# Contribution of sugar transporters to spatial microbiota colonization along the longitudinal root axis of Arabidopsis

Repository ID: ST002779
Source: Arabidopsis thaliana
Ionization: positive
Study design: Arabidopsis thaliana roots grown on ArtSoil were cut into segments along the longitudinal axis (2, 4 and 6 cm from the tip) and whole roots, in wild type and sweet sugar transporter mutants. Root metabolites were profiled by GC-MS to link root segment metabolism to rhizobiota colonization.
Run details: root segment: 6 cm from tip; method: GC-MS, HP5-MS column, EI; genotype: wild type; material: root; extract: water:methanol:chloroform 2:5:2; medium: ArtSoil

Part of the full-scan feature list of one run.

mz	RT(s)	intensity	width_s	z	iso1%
133.049	812	2.8e3	1	-	-
217.085	813	1.8e4	2	-	-
317.156	813	6.9e3	2	1	28
103.017	813	4.1e3	1	-	-
117.035	813	3.7e3	3	-	-
295.079	813	1.9e4	1	1	27
317.155	813	7.5e3	1	1	26
221.070	813	4.9e3	1	-	-
129.036	813	4.8e3	3	-	-
251.089	813	4.8e3	1	-	-
201.128	813	3.8e3	2	-	-
117.068	814	3.3e3	3	-	-
133.032	814	3.2e3	1	-	-
129.067	814	3.0e3	3	-	-
370.128	814	3.5e3	2	-	-
247.115	814	3.2e3	2	-	-
127.025	814	3.1e3	9	-	-
299.069	814	1.1e4	2	1	26
172.095	814	2.9e3	2	-	-
174.110	815	2.8e3	2	-	-
276.089	816	8.9e3	2	-	-
86.006	816	3.1e3	2	-	-
292.132	817	6.2e3	2	1	31
355.068	817	3.5e3	3	1	29
221.084	817	3.9e3	3	-	-
257.102	818	3.6e3	5	1	29
171.075	818	3.0e3	3	-	-
334.204	823	4.4e3	2	1	33
191.090	823	4.1e3	9	1	20
128.088	823	3.3e3	2	-	-
276.108	823	2.9e3	3	-	-
302.123	823	7.7e3	3	1	30
392.173	824	8.7e3	3	1	33
189.076	825	4.4e3	3	-	-
117.026	826	3.1e3	1	-	-
458.972	826	2.2e4	2	1	43
326.973	826	1.0e4	2	-	-
133.046	826	6.9e3	1	-	-
267.999	826	6.2e3	2	-	-
248.989	826	5.2e3	2	1	29
